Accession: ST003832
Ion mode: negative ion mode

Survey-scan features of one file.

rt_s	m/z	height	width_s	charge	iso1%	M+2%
511	293.176	1.2e5	4	-	-	-
512	379.034	6.0e4	10	-	-	-
513	345.028	2.6e5	12	-	-	-
513	359.024	1.3e5	12	-	-	-
513	281.040	1.2e5	6	-	-	-
513	358.016	1.0e5	10	-	-	-
513	405.030	9.9e4	4	-	-	-
513	246.020	9.6e4	4	-	-	-
514	322.047	4.2e5	14	-	-	-
514	101.004	2.5e5	7	-	-	-
514	291.053	1.5e5	9	-	-	-
514	229.000	1.5e5	4	-	-	-
514	279.175	1.4e5	4	-	-	-
514	352.089	1.3e5	3	-	-	-
514	248.055	1.1e5	4	-	-	-
514	344.032	1.1e5	9	-	-	-
514	394.080	1.1e5	4	-	-	-
514	433.058	9.8e4	4	-	-	-
515	336.047	3.4e5	19	-	-	-
515	440.086	2.9e5	18	-	-	-
515	367.015	1.3e5	12	-	-	-
516	391.033	4.8e5	6	-	-	-
516	162.840	3.1e5	6	-	-	-
516	317.068	2.3e5	11	-	-	-
516	297.047	2.1e5	6	-	-	-
516	396.079	9.7e4	4	-	-	-
516	376.026	9.4e4	3	-	-	-
516	390.037	8.8e4	12	-	-	-
516	374.054	8.6e4	10	-	-	-
516	330.022	8.3e4	4	-	-	-
516	384.050	8.2e4	4	-	-	-
517	134.046	4.7e5	10	-	-	-
517	248.974	3.8e5	4	-	-	-
517	145.038	2.7e5	6	-	-	-
517	279.179	2.5e5	6	-	-	-
517	161.026	1.8e5	15	-	-	-
517	438.053	1.7e5	11	-	-	-
517	157.051	1.7e5	7	-	-	-
517	339.047	9.2e4	15	-	-	-
517	353.038	9.1e4	9	-	-	-
517	304.037	9.0e4	24	-	-	-
517	229.036	7.6e4	4	-	-	-
517	357.057	7.3e4	4	-	-	-
517	256.236	7.3e4	4	-	-	-
517	315.034	6.7e4	4	-	-	-
517	291.084	6.3e4	9	-	-	-
519	118.051	5.3e5	13	-	-	-
519	112.986	2.3e5	21	-	-	-
519	346.119	8.7e4	4	-	-	-
519	357.031	7.4e4	15	-	-	-
519	335.060	6.0e4	4	-	-	-
519	441.089	5.3e4	16	-	-	-
520	456.064	4.3e4	18	-	-	-
520	315.057	5.2e5	15	1	15	-
520	154.062	4.7e5	16	-	-	-
520	135.037	3.9e5	16	-	-	-
520	179.020	3.6e5	22	-	-	-
520	145.032	2.6e5	4	-	-	-
520	321.028	2.3e5	27	-	-	-
520	98.025	2.1e5	30	-	-	-
520	135.014	1.8e5	6	-	-	-
520	367.070	1.4e5	4	-	-	-
520	247.029	1.3e5	7	-	-	-
520	287.039	1.1e5	4	-	-	-
520	409.100	9.9e4	4	-	-	-
520	244.986	8.9e4	4	-	-	-
520	365.085	8.4e4	9	-	-	-
520	359.072	8.4e4	12	-	-	-
520	233.155	7.7e4	4	-	-	-
520	384.079	7.6e4	6	-	-	-
520	308.035	7.1e4	7	-	-	-
520	394.977	7.0e4	4	-	-	-
520	295.068	6.9e4	3	-	-	-
520	318.037	6.9e4	7	-	-	-
520	245.019	6.5e4	4	-	-	-
520	279.028	6.4e4	12	-	-	-
520	278.921	5.9e4	4	-	-	-
522	271.067	3.5e5	9	-	-	-
522	114.020	3.3e5	43	-	-	-
522	123.062	3.3e5	13	-	-	-
522	391.001	2.3e5	9	1	23	-
522	177.041	2.2e5	28	-	-	-
522	293.050	2.0e5	11	1	21	-
522	295.013	1.7e5	11	-	-	-
522	171.103	1.7e5	4	-	-	-
522	341.019	1.6e5	6	-	-	-
522	293.176	1.1e5	16	-	-	-
522	231.051	1.1e5	16	-	-	-
522	246.020	9.4e4	9	-	-	-
522	172.949	8.1e4	9	-	-	-
522	326.074	6.9e4	4	-	-	-
522	302.052	5.3e4	4	-	-	-
522	374.063	5.1e4	4	-	-	-
522	333.046	5.1e4	4	-	-	-
522	262.065	4.9e4	4	-	-	-
523	279.175	2.0e5	7	-	-	-
523	364.107	7.8e4	12	-	-	-
523	420.129	4.1e4	9	-	-	-
523	393.079	2.1e5	16	-	-	-
523	239.004	1.6e5	15	-	-	-
